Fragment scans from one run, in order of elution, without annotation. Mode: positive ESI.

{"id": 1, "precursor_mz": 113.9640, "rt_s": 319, "peakList": {"90.9481": 100, "113.9639": 66, "91.0014": 8, "96.0812": 7, "108.9586": 6}}

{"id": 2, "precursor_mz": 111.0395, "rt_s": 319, "peakList": {"88.0048": 100, "97.0100": 31, "87.0046": 10}}

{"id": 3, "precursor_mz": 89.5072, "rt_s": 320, "peakList": {"87.0046": 100}}

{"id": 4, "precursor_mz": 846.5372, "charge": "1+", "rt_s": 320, "peakList": {"504.2956": 100, "828.5275": 25, "604.3826": 16, "486.2845": 9, "846.5397": 6, "810.5076": 5, "586.3734": 4}}

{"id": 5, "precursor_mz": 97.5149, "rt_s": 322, "peakList": {"86.0069": 100, "90.9482": 7, "88.9530": 5}}

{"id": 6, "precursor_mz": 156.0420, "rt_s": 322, "peakList": {"156.0420": 100, "110.0718": 19, "113.9639": 13, "130.0629": 5, "114.9655": 3, "110.1051": 3, "80.1003": 3}}

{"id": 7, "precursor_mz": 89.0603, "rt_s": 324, "peakList": {"87.0045": 100}}

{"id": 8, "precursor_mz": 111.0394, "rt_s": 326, "peakList": {"88.0048": 100, "97.0099": 34, "87.0046": 10, "93.0704": 3, "91.0546": 3}}

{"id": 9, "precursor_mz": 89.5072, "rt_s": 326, "peakList": {"87.0046": 100}}

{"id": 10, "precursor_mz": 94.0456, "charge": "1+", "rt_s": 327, "peakList": {"82.0143": 100, "80.0350": 20, "92.0001": 5}}

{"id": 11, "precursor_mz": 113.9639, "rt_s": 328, "peakList": {"90.9481": 100, "113.9639": 63, "96.0812": 13, "91.0015": 7, "108.9584": 5}}

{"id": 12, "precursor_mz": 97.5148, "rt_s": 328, "peakList": {"86.0068": 100, "88.9529": 7, "90.9482": 6}}

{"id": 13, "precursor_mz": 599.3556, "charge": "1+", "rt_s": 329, "peakList": {"599.3547": 100, "375.1774": 64, "347.1821": 53, "357.1667": 18, "329.1719": 15, "275.1615": 11, "331.1526": 4, "253.8764": 3, "391.3804": 3, "239.7266": 3, "311.2249": 3}}

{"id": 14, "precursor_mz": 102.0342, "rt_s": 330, "peakList": {"88.0236": 100, "91.0017": 5, "84.0531": 4, "97.0079": 3, "90.0013": 3}}

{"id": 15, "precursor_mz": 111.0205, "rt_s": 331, "peakList": {"88.0047": 100, "97.0099": 29, "87.0045": 12}}

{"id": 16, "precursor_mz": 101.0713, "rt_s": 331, "peakList": {"83.0497": 100, "89.0023": 30, "101.0714": 29, "90.0013": 15, "84.0895": 11, "98.0074": 6}}

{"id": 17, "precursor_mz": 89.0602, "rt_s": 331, "peakList": {"87.0045": 100}}

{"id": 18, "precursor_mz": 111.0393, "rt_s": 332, "peakList": {"88.0047": 100, "97.0099": 35, "87.0046": 9, "93.0703": 4}}

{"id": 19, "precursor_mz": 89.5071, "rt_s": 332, "peakList": {"87.0046": 100}}

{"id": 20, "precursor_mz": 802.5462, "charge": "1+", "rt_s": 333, "peakList": {"460.3051": 100, "560.3940": 61, "802.5451": 55}}

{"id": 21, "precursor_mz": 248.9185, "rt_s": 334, "peakList": {"161.0959": 100, "150.0674": 24, "160.1246": 14, "218.1904": 6, "176.1195": 6, "238.1083": 5, "134.1246": 4, "161.9182": 4, "119.1248": 3}}

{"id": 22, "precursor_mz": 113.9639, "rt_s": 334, "peakList": {"90.9482": 100, "113.9639": 56, "91.0014": 11, "96.0811": 9, "108.9585": 5}}

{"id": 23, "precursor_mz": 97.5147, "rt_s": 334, "peakList": {"86.0070": 100, "88.9526": 7}}

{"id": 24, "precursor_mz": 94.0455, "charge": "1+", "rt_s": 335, "peakList": {"82.0143": 100, "80.0348": 23}}

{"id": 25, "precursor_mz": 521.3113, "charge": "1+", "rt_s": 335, "peakList": {"281.1357": 100, "521.3077": 97, "263.1614": 74, "503.2974": 42, "291.1562": 21, "477.3178": 20, "441.2960": 16, "309.1664": 13, "459.3116": 8, "485.2859": 8, "263.1270": 5}}

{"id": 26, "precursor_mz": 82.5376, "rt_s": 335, "peakList": {"80.0349": 100}}

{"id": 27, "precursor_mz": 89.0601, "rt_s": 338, "peakList": {"87.0045": 100}}

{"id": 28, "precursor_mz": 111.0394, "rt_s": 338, "peakList": {"88.0047": 100, "97.0099": 30, "87.0044": 8, "93.0704": 4}}

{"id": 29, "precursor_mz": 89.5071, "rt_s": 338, "peakList": {"87.0045": 100}}

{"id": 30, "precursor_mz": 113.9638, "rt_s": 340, "peakList": {"90.9481": 100, "113.9639": 52, "91.0015": 17, "96.0809": 6, "108.9586": 6}}

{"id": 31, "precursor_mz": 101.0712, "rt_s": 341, "peakList": {"83.0496": 100, "89.0024": 42, "101.0714": 26, "90.0014": 16, "98.0076": 14, "84.0894": 5, "83.0861": 4}}

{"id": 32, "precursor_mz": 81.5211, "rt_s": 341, "peakList": {"81.0704": 100, "81.0175": 89}}

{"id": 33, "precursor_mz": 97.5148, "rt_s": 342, "peakList": {"86.0070": 100, "88.9529": 6, "89.9803": 5, "83.9666": 5}}

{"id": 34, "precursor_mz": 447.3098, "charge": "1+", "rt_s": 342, "peakList": {"447.3080": 100, "149.1325": 68, "191.1427": 48, "173.1326": 45, "135.0805": 41, "95.0859": 38, "429.3001": 37, "151.1117": 36, "359.2571": 36, "163.1479": 35, "109.1014": 34, "121.1011": 31, "107.0858": 30, "123.1170": 30, "419.1759": 22, "179.1066": 20, "209.1530": 13, "123.0807": 13}}

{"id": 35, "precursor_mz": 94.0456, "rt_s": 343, "peakList": {"82.0143": 100, "80.0350": 24, "92.0002": 3}}

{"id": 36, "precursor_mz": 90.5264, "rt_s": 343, "peakList": {"88.0047": 100, "88.0238": 22, "84.9463": 18, "84.0328": 4}}

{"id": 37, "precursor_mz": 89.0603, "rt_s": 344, "peakList": {"87.0046": 100}}

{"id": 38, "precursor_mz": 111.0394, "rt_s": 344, "peakList": {"88.0047": 100, "97.0099": 32, "87.0046": 10, "93.0705": 3}}

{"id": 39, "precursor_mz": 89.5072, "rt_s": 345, "peakList": {"87.0045": 100}}

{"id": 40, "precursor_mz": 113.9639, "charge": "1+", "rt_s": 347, "peakList": {"90.9482": 100, "113.9639": 58, "91.0016": 14, "96.0812": 10, "108.9586": 7, "81.9965": 4}}

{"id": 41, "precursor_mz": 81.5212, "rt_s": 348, "peakList": {"81.0176": 100, "81.0704": 76, "81.0454": 12}}

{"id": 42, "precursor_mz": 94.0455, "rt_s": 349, "peakList": {"82.0143": 100, "80.0350": 19, "83.0150": 3}}

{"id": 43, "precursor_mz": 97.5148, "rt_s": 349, "peakList": {"86.0069": 100, "88.9533": 8, "95.0115": 7}}

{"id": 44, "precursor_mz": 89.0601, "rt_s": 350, "peakList": {"87.0045": 100}}

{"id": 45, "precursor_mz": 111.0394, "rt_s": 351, "peakList": {"88.0047": 100, "97.0099": 27, "87.0046": 9}}

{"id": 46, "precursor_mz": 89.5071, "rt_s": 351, "peakList": {"87.0046": 100, "87.5061": 3}}

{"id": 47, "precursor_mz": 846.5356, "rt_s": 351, "peakList": {"504.2954": 100, "846.5347": 71, "604.3851": 44, "486.2821": 10, "828.5298": 9, "586.3793": 4}}

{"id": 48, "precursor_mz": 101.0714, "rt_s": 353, "peakList": {"83.0497": 100, "101.0714": 34, "89.0023": 22, "90.0011": 7, "84.0893": 4, "98.0078": 3}}

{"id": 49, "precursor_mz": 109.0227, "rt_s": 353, "peakList": {"86.0070": 100, "81.0704": 30, "95.0120": 4, "107.0860": 3}}

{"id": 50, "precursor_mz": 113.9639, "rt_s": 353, "peakList": {"90.9482": 100, "113.9639": 51, "91.0015": 17, "96.0814": 10, "108.9585": 6}}

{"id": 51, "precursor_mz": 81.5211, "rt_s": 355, "peakList": {"81.0176": 100, "81.0704": 81, "81.0454": 6, "80.3318": 4}}

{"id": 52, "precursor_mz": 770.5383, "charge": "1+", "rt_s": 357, "peakList": {"494.3473": 100, "252.1956": 25, "170.1176": 16, "152.1069": 11, "225.1489": 10, "268.1903": 9, "196.1694": 9, "235.1694": 6, "433.2940": 6, "281.1743": 5, "250.1806": 4, "207.1380": 4, "476.3366": 4, "185.1172": 4, "167.1432": 4, "209.1532": 4, "167.1066": 4, "263.1638": 3}}

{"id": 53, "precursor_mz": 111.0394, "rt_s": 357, "peakList": {"88.0047": 100, "97.0099": 32, "87.0046": 9}}

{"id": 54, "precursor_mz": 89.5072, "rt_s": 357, "peakList": {"87.0046": 100}}

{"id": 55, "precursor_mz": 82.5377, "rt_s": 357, "peakList": {"80.0351": 100, "82.5380": 23}}

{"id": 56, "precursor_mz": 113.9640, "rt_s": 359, "peakList": {"90.9481": 100, "113.9639": 51, "91.0014": 17, "96.0811": 10, "108.9585": 7}}

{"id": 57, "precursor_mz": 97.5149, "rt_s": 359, "peakList": {"86.0069": 100, "88.9529": 9, "90.9480": 5, "84.9537": 5}}

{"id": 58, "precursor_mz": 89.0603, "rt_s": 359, "peakList": {"87.0045": 100}}

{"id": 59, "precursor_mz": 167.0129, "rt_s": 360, "peakList": {"84.9602": 100, "149.0235": 13, "102.9705": 11, "125.9866": 6, "143.9968": 4, "95.0495": 4, "107.0859": 3}}

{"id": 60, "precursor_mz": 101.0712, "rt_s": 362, "peakList": {"83.0496": 100, "101.0714": 50, "89.0025": 36, "98.0077": 17, "90.0014": 6, "84.0895": 4, "99.0065": 4}}

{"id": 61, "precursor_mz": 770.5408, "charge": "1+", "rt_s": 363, "peakList": {"494.3475": 100, "252.1956": 29, "170.1176": 15, "225.1484": 11, "196.1693": 11, "268.1907": 10, "152.1069": 10, "717.5018": 8, "235.1693": 7, "281.1744": 6, "207.1383": 5, "185.1176": 5, "171.1017": 4, "433.2945": 4, "250.1812": 4}}

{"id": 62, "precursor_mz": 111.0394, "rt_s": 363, "peakList": {"88.0047": 100, "97.0099": 31, "87.0045": 8}}

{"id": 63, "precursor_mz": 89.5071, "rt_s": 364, "peakList": {"87.0045": 100}}

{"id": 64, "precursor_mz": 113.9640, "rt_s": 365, "peakList": {"90.9482": 100, "113.9639": 61, "91.0016": 11, "96.0814": 8, "108.9588": 8, "81.9962": 4}}

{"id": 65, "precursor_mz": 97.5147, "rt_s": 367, "peakList": {"86.0070": 100, "88.9528": 9}}

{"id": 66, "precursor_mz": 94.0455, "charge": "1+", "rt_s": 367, "peakList": {"82.0143": 100, "80.0350": 25, "94.0415": 3}}

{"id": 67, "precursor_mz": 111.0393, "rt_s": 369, "peakList": {"88.0047": 100, "97.0099": 30, "87.0046": 5}}

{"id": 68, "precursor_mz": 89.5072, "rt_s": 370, "peakList": {"87.0045": 100}}

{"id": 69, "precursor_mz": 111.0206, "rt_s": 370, "peakList": {"88.0047": 100, "97.0099": 30, "87.0045": 10}}

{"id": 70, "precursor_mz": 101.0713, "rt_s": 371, "peakList": {"83.0497": 100, "89.0024": 45, "101.0714": 41, "98.0077": 16, "90.0012": 6, "84.0894": 4, "99.0064": 4}}

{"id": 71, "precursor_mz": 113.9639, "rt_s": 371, "peakList": {"90.9482": 100, "113.9640": 55, "91.0015": 14, "96.0809": 10, "108.9589": 6, "91.0579": 5, "81.9965": 5}}

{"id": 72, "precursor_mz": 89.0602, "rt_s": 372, "peakList": {"87.0045": 100}}

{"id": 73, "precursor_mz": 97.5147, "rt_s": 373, "peakList": {"86.0069": 100, "88.9529": 11}}

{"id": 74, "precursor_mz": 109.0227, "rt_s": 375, "peakList": {"86.0070": 100, "81.0705": 23, "95.0121": 4}}

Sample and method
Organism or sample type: Streptomyces albus
MS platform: Q Exactive
Preparation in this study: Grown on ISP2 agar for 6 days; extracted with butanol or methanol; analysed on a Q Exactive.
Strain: ATCC 21838
Medium: ISP2 agar
Time: 6 days
Title: Streptomyces albus ATCC 21838
Repository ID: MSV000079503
